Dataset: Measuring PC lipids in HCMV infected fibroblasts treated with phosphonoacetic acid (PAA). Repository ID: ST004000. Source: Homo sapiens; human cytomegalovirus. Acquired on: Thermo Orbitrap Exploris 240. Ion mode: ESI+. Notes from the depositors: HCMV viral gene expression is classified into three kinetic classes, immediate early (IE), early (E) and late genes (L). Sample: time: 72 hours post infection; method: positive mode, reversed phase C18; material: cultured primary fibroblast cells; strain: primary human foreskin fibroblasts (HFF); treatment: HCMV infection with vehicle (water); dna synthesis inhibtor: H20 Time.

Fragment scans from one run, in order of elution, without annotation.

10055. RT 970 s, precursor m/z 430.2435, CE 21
m/z 60.0809:11, 64.9775:17, 116.0739:6, 123.0312:6, 158.9640:100, 248.2420:5, 326.9052:5, 342.0187:5, 420.1991:5, 430.2436:69.

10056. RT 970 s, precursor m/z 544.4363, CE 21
m/z 64.9554:52, 102.1273:58, 158.9639:67, 207.9940:59, 227.0838:100, 277.0663:59, 317.7214:55, 428.1279:53.

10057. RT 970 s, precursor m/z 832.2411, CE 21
m/z 170.1906:38, 172.1698:61, 234.2270:37, 281.0512:27, 281.9188:27, 351.2326:36, 355.0707:100, 356.0714:50, 357.0694:37, 377.7673:35, 567.1990:32, 628.7318:30, 733.7464:37.

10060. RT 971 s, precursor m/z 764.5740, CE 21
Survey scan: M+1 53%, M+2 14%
m/z 102.1277:100, 764.5740:42.

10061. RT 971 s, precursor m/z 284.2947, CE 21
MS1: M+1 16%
m/z 284.0556:2, 284.2946:100.

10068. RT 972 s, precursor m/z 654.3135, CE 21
m/z 77.0106:21, 82.0796:24, 88.1121:100, 89.1155:22, 132.8560:20, 184.8892:24, 309.2975:19, 315.6639:19, 435.6501:20, 462.1382:24, 462.4731:20, 489.8186:19, 594.4608:19.

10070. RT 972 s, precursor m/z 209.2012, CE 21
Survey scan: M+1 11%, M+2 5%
m/z 149.0234:4, 167.0337:1, 209.2011:100.

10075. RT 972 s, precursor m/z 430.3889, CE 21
m/z 52.8966:4, 55.0041:4, 60.0809:10, 64.9774:8, 73.0469:4, 108.0224:4, 158.9640:100, 162.8694:5, 267.8950:4, 302.8120:4, 353.7947:4, 359.0256:4, 430.3886:9.

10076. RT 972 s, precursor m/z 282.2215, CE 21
m/z 58.0733:4, 62.9027:4, 177.8957:4, 282.2219:100.

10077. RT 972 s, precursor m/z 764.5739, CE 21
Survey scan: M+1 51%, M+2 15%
m/z 95.9200:13, 102.1277:100, 103.1313:41, 114.9627:13, 163.8366:12, 180.9478:14, 186.1617:14, 326.9724:13, 538.8484:16, 671.2567:14.

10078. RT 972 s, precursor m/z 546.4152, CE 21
m/z 64.9775:45, 156.1384:100, 161.0242:30, 172.0322:32, 303.2890:31, 513.7452:32, 540.4356:36.

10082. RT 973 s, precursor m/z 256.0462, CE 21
m/z 88.0758:7, 125.1072:11, 194.0093:67, 256.0461:100.

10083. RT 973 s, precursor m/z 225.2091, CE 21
m/z 100.1121:85, 102.1277:100, 207.1854:8.

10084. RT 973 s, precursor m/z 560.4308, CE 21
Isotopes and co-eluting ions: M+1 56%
m/z 88.1122:57, 102.1280:53, 158.9638:62, 170.1542:100, 223.2626:50, 259.0114:57, 421.1043:50, 499.4745:61.

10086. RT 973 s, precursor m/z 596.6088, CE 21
m/z 146.0044:42, 151.9976:42, 160.9598:46, 296.3065:43, 299.3047:63, 321.1764:45, 537.5353:100, 596.6046:65.

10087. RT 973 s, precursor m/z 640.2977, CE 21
m/z 102.1277:100, 103.1309:16, 103.8978:18, 255.0080:18, 263.1154:18, 505.5456:18, 632.3158:18.

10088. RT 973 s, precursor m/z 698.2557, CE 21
m/z 113.9479:19, 206.0578:19, 221.0844:30, 239.0949:17, 286.7456:14, 295.1037:45, 313.8704:14, 347.9189:14, 369.1222:45, 524.7761:16, 698.2527:100.

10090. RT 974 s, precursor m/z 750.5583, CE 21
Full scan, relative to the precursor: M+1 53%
m/z 88.1120:100, 750.5582:59.

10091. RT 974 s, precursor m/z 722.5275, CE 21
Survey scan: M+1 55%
m/z 202.0897:3, 215.2454:2, 265.3054:2, 495.2675:9, 522.0720:3, 551.3278:23, 573.9825:2, 607.3912:32, 663.4525:32, 664.4565:3, 722.5265:100.

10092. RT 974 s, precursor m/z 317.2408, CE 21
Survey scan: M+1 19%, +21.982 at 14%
m/z 74.9385:9, 99.0116:9, 102.1277:100, 116.0075:10, 141.0551:9, 252.1625:11.

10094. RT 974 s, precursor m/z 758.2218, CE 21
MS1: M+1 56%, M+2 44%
m/z 137.9316:3, 141.8690:3, 148.9587:3, 149.0450:10, 221.0859:3, 228.2508:3, 239.0949:8, 281.0501:17, 299.0616:28, 341.0181:9, 344.9769:4, 355.0709:13, 359.0284:15, 405.8142:3, 415.0362:15, 429.0881:14, 503.1083:13, 574.5291:3, 600.0004:3, 643.9974:3, 678.2393:3, 758.2214:100.

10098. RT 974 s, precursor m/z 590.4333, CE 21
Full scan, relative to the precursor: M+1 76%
m/z 68.9531:10, 102.1278:100, 102.8693:10, 127.0242:11, 161.8430:10, 293.0139:12, 428.2311:13, 590.4276:23.

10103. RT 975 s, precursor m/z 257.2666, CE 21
m/z 60.0337:1, 109.9654:1, 195.0127:3, 196.0059:1, 257.2668:100.

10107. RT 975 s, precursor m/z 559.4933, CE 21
m/z 82.0204:51, 111.0718:47, 174.8707:55, 398.3337:58, 517.4449:100.

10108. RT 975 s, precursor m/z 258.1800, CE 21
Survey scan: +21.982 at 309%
m/z 167.9227:3, 196.0041:8, 200.8781:3, 258.1790:100.

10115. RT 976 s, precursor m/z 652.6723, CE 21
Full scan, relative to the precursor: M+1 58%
m/z 88.1121:100, 208.9705:6, 242.0260:6, 448.5294:6, 565.5645:7, 625.5833:6, 652.6691:30.

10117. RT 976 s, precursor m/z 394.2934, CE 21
m/z 56.0136:42, 56.9408:46, 56.9584:48, 65.8878:42, 71.0856:53, 99.1361:39, 125.9574:45, 129.8848:37, 150.0271:59, 151.0285:44, 209.1176:100, 300.7948:45, 319.0728:48, 332.3165:50.

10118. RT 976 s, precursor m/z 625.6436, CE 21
m/z 76.9885:17, 88.1120:100, 104.9958:17, 121.8472:16, 153.0783:17, 188.1952:17, 295.1031:18, 434.6523:17, 513.2554:57, 551.6683:19, 566.5669:20, 569.3163:32, 625.6404:64.

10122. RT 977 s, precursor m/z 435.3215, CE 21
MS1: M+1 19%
m/z 55.0756:32, 57.9891:40, 125.9829:35, 435.3257:100.

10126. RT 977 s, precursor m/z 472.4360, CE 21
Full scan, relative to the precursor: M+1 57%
m/z 74.0542:54, 100.9797:50, 102.1278:100, 179.8821:50, 300.3231:58.

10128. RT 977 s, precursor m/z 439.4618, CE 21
m/z 72.0644:86, 72.9521:94, 76.0354:79, 102.9369:90, 104.9795:84, 107.8938:90, 155.8000:94, 299.1022:90, 301.7490:100.

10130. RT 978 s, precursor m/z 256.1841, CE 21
m/z 88.0757:1, 125.1072:1, 194.0092:5, 256.1840:100.

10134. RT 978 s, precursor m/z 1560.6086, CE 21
m/z 166.7555:77, 196.6608:77, 268.0685:80, 288.4907:82, 379.1545:80, 379.8163:79, 423.4170:82, 429.0024:86, 828.5551:100, 976.7349:82, 1054.4598:79, 1145.2458:85.

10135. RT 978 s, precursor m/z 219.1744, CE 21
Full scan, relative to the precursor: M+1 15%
m/z 59.9452:2, 136.0025:2, 177.0911:3, 185.0460:2, 191.2251:2, 194.8445:2, 219.1743:100.

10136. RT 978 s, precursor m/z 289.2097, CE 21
m/z 50.0345:14, 88.1120:100, 100.0888:12, 135.9602:13, 138.0720:14, 169.9764:13, 196.9127:14, 241.7459:15.

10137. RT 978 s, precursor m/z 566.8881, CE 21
m/z 158.9641:92, 174.1426:46, 282.2793:100, 282.2979:55, 283.2839:72, 299.3061:78, 300.3085:89, 310.3097:78, 310.3298:71, 311.3143:70, 328.3403:99, 339.7370:42, 341.3476:44, 430.9135:80, 500.2135:49.

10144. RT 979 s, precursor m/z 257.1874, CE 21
m/z 97.8613:1, 103.8823:1, 103.9422:1, 171.0820:1, 177.0140:1, 194.0090:1, 195.0125:3, 196.0053:1, 257.1875:100.

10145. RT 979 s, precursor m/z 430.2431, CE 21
m/z 60.0809:15, 64.9774:12, 68.9769:7, 122.0155:5, 129.0156:4, 158.9641:100, 311.2956:5, 362.2454:5, 430.2425:49.

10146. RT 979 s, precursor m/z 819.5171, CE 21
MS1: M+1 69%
m/z 168.8050:86, 193.1872:100, 198.8011:98, 512.9088:85, 558.5797:93.

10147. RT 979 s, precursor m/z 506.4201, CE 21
m/z 102.1276:100, 107.9212:64, 116.1070:95, 134.1561:68, 147.0350:63, 181.2062:68, 187.9683:71, 200.2215:65, 205.0723:65, 488.7754:86.

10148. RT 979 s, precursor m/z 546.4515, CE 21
m/z 75.9292:30, 88.1121:39, 121.1564:36, 125.9897:31, 141.1418:33, 156.1385:100, 191.8783:32, 202.0664:68, 226.0154:32, 469.6888:33, 500.1924:36.

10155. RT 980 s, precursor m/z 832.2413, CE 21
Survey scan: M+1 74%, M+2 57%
m/z 135.0782:7, 158.9646:8, 221.0844:13, 221.9917:6, 239.0947:7, 281.0507:14, 299.0625:21, 341.0189:6, 355.0699:58, 363.6926:6, 429.0872:8, 482.1194:6, 832.2386:100.

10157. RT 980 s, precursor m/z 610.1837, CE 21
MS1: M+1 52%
m/z 74.0966:13, 88.0546:8, 91.0805:8, 124.1170:9, 281.0529:9, 299.0616:10, 335.0980:10, 355.0700:64, 402.0375:8, 415.0356:10, 537.5358:18, 610.1837:100.

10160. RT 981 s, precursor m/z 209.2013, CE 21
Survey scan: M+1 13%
m/z 149.0232:4, 167.0342:1, 209.2010:100.

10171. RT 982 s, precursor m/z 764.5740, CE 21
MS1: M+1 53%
m/z 102.1276:100, 764.5737:37.

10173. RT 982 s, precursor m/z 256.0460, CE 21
m/z 125.1073:8, 157.0793:7, 194.0093:56, 256.0461:100.

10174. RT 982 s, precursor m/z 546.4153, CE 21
m/z 131.8949:29, 156.1384:100, 228.8458:41.

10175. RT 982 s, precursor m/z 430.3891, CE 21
m/z 60.0809:14, 64.9775:12, 98.9842:5, 158.9640:100, 199.8920:4, 218.1735:5, 247.1148:4, 348.1542:5, 351.9987:4, 430.3889:10.

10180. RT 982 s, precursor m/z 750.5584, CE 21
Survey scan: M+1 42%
m/z 88.1120:100, 750.5583:59.

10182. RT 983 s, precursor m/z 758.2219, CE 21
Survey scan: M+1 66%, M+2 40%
m/z 138.1647:3, 149.0450:9, 158.1499:3, 167.0554:5, 213.9478:3, 221.0845:8, 225.0424:4, 228.8815:3, 239.0950:8, 270.8512:3, 281.0515:13, 299.0616:28, 341.0175:7, 355.0717:15, 359.0290:15, 384.4757:3, 415.0049:3, 415.0359:14, 429.0893:13, 503.1059:10, 682.6766:3, 758.2215:100.

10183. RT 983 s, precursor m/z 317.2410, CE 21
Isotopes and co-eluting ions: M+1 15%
m/z 102.1276:100, 119.0795:7, 123.9414:9, 132.0387:7, 152.8303:8.

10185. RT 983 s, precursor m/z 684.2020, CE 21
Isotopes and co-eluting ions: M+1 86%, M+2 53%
m/z 73.0469:10, 221.0843:8, 225.0429:7, 281.0504:5, 285.0100:6, 295.1029:5, 341.0189:15, 355.0696:25, 359.0284:27, 429.0888:45, 446.3044:5, 535.6662:5, 570.3689:5, 684.2026:100.

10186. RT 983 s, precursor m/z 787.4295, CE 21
m/z 125.1078:100, 187.7956:85, 203.7913:77, 336.7108:90, 502.7806:86.

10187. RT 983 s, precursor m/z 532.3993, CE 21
m/z 90.0196:30, 142.1227:100, 179.0162:21, 277.0986:25.

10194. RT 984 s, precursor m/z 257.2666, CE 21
m/z 75.0973:1, 82.9945:1, 89.0107:1, 111.8854:1, 128.9300:1, 134.0395:1, 166.0070:1, 195.0125:2, 196.0050:2, 257.2668:100.

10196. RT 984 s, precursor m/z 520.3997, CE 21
m/z 67.9342:56, 98.9135:68, 102.1278:100, 488.0025:63, 500.3820:76.

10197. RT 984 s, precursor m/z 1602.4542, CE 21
m/z 161.6994:92, 166.2683:98, 286.0666:100, 292.5208:94, 315.1592:96, 378.7840:95, 491.7290:91, 1036.1545:95, 1087.3400:95, 1318.7070:99.

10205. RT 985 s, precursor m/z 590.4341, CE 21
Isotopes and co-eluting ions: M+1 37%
m/z 73.8872:16, 102.1278:100, 110.8930:13, 116.9136:15, 185.9692:16, 213.8003:15, 444.8378:13, 562.3579:16, 590.4300:29.

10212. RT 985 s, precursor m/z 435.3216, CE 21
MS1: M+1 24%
m/z 84.0752:31, 103.1360:28, 132.0031:28, 188.0421:37, 240.1357:30, 280.9972:25, 330.9100:30, 435.3239:100.

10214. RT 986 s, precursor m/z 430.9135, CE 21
m/z 55.0491:3, 60.0808:9, 64.9774:7, 105.8463:3, 158.9640:100, 311.2947:4, 370.1143:3, 430.9139:13.

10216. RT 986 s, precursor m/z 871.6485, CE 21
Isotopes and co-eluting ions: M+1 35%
m/z 128.0069:12, 134.1205:11, 209.2011:100, 224.1001:12, 309.3363:11, 517.2098:11, 548.2185:10.

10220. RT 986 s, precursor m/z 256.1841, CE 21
m/z 88.0757:1, 125.1073:1, 194.0092:4, 256.1840:100.

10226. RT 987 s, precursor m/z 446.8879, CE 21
m/z 90.0102:33, 149.0235:98, 174.9380:100, 195.0350:39, 370.8035:37.
